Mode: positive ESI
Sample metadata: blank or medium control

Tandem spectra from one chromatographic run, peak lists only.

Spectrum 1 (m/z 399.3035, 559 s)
m/z, rel_int
399.306, 999
190.908, 85
242.839, 85
397.303, 83
331.009, 63
115.958, 61
331.954, 61
137.008, 58
339.140, 55
340.196, 55
117.053, 52
209.910, 52
228.909, 52
284.815, 52
290.928, 52
352.079, 44

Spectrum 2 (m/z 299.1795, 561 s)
m/z, rel_int
299.182, 999
115.967, 110
262.228, 89
252.875, 83
275.916, 74
297.246, 71
149.128, 65
280.299, 65
89.059, 62
90.978, 59
297.169, 59
134.087, 56
225.124, 56
230.077, 50

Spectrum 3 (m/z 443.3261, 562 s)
m/z, rel_int
443.333, 999
109.090, 85
97.051, 83
384.172, 77
219.058, 64
400.718, 64
373.863, 59
274.986, 53
441.400, 53
264.137, 51
351.145, 51
237.081, 43

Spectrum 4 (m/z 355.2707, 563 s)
m/z, rel_int
297.181, 999
353.234, 608
283.170, 521
132.086, 456
135.116, 456
285.013, 456
215.067, 434
197.000, 413
271.847, 391
162.990, 347
237.109, 347

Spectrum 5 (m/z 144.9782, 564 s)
m/z, rel_int
121.965, 999
144.982, 296
122.971, 102
80.938, 80
131.960, 69

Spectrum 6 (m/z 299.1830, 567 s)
m/z, rel_int
299.184, 999
224.084, 70
158.101, 67
297.171, 51

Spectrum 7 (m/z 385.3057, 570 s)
m/z, rel_int
383.277, 999
338.347, 759
138.063, 500
215.064, 500
90.990, 481
305.122, 426
115.964, 389
193.123, 389
285.889, 389
321.314, 370
132.986, 352
325.120, 352
164.080, 315
171.120, 315
148.964, 296

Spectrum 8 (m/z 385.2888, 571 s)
m/z, rel_int
383.312, 999
189.094, 571
327.151, 553
137.049, 517
123.042, 500
383.271, 500
361.820, 446
245.790, 428
349.085, 428
338.352, 410
383.172, 393
339.343, 375
349.168, 357
383.216, 339
383.344, 339
309.321, 321

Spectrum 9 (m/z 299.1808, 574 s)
m/z, rel_int
299.185, 999
90.978, 95
253.175, 92
121.029, 85
282.295, 82
121.061, 78
179.105, 75
172.093, 68
259.872, 65
297.126, 58
242.222, 55

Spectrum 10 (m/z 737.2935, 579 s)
m/z, rel_int
569.384, 999
243.162, 141
266.842, 138
570.388, 135
232.085, 114
735.103, 108
215.143, 105
343.776, 105
571.387, 105
190.898, 96
217.103, 96
574.376, 93
74.937, 84
570.336, 84
567.129, 81
545.368, 78
447.245, 75
498.670, 75
457.255, 69
566.901, 69
327.041, 66
403.141, 66
458.250, 66
389.274, 63
386.948, 60
522.142, 60
388.873, 57
526.600, 57

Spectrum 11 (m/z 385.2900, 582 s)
m/z, rel_int
385.294, 999
383.275, 172
383.299, 142
197.074, 140
314.964, 63
114.090, 59
383.212, 55
123.039, 53
124.045, 53
184.027, 53
338.342, 49
163.964, 45
217.082, 43
221.073, 43
271.172, 36
115.967, 34
195.097, 32
282.077, 32

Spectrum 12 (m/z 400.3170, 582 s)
m/z, rel_int
377.993, 999
117.959, 884
246.931, 730
339.162, 653
145.086, 596
161.972, 596
208.966, 500
255.086, 500
297.995, 442
332.943, 442
148.965, 404
247.925, 404
253.943, 404
349.957, 404
367.991, 384
398.232, 384
190.897, 365
251.933, 365
289.942, 346
324.943, 346
393.973, 346
115.963, 307
315.192, 307

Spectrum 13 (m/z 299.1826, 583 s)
m/z, rel_int
299.183, 999
253.172, 111
283.178, 64
95.079, 49
186.133, 46
228.896, 46
265.996, 46
297.234, 46
297.160, 40
297.104, 38
257.965, 29

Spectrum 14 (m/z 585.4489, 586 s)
m/z, rel_int
585.449, 999
248.858, 91
248.839, 68
252.088, 65
80.951, 59
416.014, 59
107.086, 57
253.145, 57
475.996, 57
166.119, 55
210.919, 53
251.129, 53
302.024, 53
460.025, 53
250.858, 49
471.012, 49
83.061, 46
190.903, 46
331.171, 46
265.145, 44
284.819, 44
297.292, 44
411.988, 44
414.865, 44
124.046, 42
217.044, 42
226.925, 42
447.116, 42

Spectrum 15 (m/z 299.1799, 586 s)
m/z, rel_int
299.184, 999
297.176, 112
253.179, 87
239.157, 78
151.100, 69
183.105, 66
104.994, 62
90.978, 60
185.071, 53
175.034, 48
257.272, 48
218.139, 44

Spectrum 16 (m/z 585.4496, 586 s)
m/z, rel_int
585.447, 999
139.075, 30
190.907, 29
221.141, 26
562.998, 26
476.963, 25
90.977, 23
246.953, 23
138.029, 21
529.386, 21
312.988, 20
353.951, 20
415.999, 20
535.546, 20
583.213, 20
379.817, 19
248.858, 18
189.020, 18
417.072, 18
575.130, 17
583.268, 17
178.909, 16
414.012, 16
530.384, 16
80.947, 15
119.985, 15
217.072, 15
310.134, 15

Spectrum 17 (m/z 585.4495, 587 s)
m/z, rel_int
585.448, 999
248.861, 32
565.001, 23
415.193, 22
582.865, 22
185.891, 20
415.014, 20
543.532, 20
125.071, 19
383.033, 19
250.841, 19
267.123, 19
366.974, 19
475.995, 19
583.348, 19
228.888, 18
529.389, 18
248.114, 17
414.789, 17
539.264, 17
190.981, 16
339.075, 16
558.042, 16
559.025, 16
167.058, 15
249.884, 15
258.887, 15
283.264, 15

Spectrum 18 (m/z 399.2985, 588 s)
m/z, rel_int
377.997, 999
115.963, 907
133.976, 661
191.902, 599
196.994, 569
345.973, 492
368.004, 492
126.968, 400
217.098, 400
267.140, 400
104.938, 384
185.046, 384
360.911, 384
348.852, 369
148.960, 354
393.966, 354
397.231, 354
397.338, 354
117.961, 338
136.958, 338
137.963, 338
225.023, 338
375.981, 338
391.025, 338
269.167, 323
341.166, 323
367.736, 323
376.998, 323

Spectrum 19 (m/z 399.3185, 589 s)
m/z, rel_int
377.998, 999
387.006, 556
397.289, 525
358.000, 518
115.964, 337
393.971, 337
378.993, 331
336.997, 287
367.995, 231
177.982, 225
113.018, 206
116.967, 194
341.137, 187
128.956, 181
93.957, 175
225.969, 175
376.978, 175
378.111, 175
263.136, 169
313.973, 169
247.938, 162
338.980, 162
163.948, 156
208.965, 156
362.273, 156
162.964, 150
321.013, 150
246.927, 144

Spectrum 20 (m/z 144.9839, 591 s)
m/z, rel_int
121.966, 999
144.981, 292
131.960, 259
122.971, 66
103.959, 42

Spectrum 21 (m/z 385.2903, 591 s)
m/z, rel_int
385.290, 999
383.200, 110
123.042, 104
165.040, 87
218.923, 75
219.091, 72
102.942, 69
203.050, 69
383.303, 69
383.278, 66
249.100, 64
246.875, 61
382.211, 61
181.089, 55
318.980, 55
216.923, 52
219.061, 49
155.111, 46
338.335, 46

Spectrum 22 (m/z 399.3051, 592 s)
m/z, rel_int
399.308, 999
115.963, 97
339.160, 79
397.272, 74
301.145, 70
357.998, 69
263.946, 60
217.108, 58
158.948, 56
280.111, 51
207.952, 47
231.091, 47
397.173, 47
293.154, 46
103.015, 44
340.780, 44
230.915, 42
338.950, 42
381.096, 42
254.925, 40
268.984, 40
288.993, 39
316.854, 39
376.944, 39
387.000, 39
279.092, 37
377.995, 37
116.971, 35

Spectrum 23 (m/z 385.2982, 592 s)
m/z, rel_int
385.293, 999
383.276, 201
123.048, 159
383.214, 84
383.183, 75
349.226, 65
383.318, 63
254.918, 58
132.981, 56
232.871, 54
188.991, 51
364.994, 51
139.120, 47
268.974, 47
277.144, 47
216.920, 42
156.935, 40
217.051, 37
286.071, 37

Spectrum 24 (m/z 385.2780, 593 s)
m/z, rel_int
383.276, 999
339.335, 329
179.102, 317
217.170, 317
82.954, 305
218.983, 294
109.066, 282
347.206, 247
193.075, 235
123.049, 223
167.067, 223
217.080, 223
275.153, 212
318.017, 212
251.004, 188
383.201, 188

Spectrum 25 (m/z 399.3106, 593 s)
m/z, rel_int
399.310, 999
387.007, 131
378.001, 111
378.994, 77
133.974, 65
115.965, 62
357.992, 59
367.998, 54
397.289, 51
339.000, 45
377.005, 43
132.996, 42
397.173, 39
358.996, 37
183.952, 34
345.992, 34
394.944, 32
91.029, 31
327.777, 31
309.960, 30
253.105, 27
348.113, 27
99.040, 26
197.089, 26
113.063, 24
336.160, 24
371.963, 24
396.988, 24

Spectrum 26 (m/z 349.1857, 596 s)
m/z, rel_int
349.185, 999
347.172, 111
224.097, 74
213.125, 59
291.157, 59
82.944, 55
279.110, 41
181.059, 39
291.112, 39
329.055, 37
258.909, 33
175.053, 31

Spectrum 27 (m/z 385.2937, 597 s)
m/z, rel_int
385.292, 999
383.285, 168
198.057, 141
246.920, 108
151.072, 102
197.116, 95
365.187, 85
90.975, 79
120.985, 76
383.153, 76
247.038, 72
121.061, 69
218.915, 69
245.077, 66
209.880, 62
383.027, 62
259.079, 59
275.166, 59
302.024, 59
343.011, 59
255.977, 56
349.076, 56
316.045, 53

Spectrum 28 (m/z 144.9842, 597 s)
m/z, rel_int
121.966, 999
144.984, 217
131.962, 140

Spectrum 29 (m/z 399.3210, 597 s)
m/z, rel_int
115.963, 999
133.970, 927
397.287, 652
377.996, 637
397.331, 550
205.948, 536
206.892, 507
76.932, 463
338.993, 463
367.989, 463
221.031, 449
159.972, 434
387.008, 434
299.234, 420
353.183, 420
126.967, 376
266.971, 376
296.940, 362
80.948, 348
197.082, 348
336.996, 333
240.899, 319
353.857, 319
208.917, 289
254.930, 289
176.985, 261
245.970, 261
329.001, 246

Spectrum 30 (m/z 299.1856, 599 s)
m/z, rel_int
299.182, 999
89.075, 121
196.072, 104
253.182, 101
200.124, 87
223.098, 87
129.984, 70
90.976, 67
242.149, 64
275.053, 64
155.123, 60
217.172, 60
174.993, 54
239.166, 54
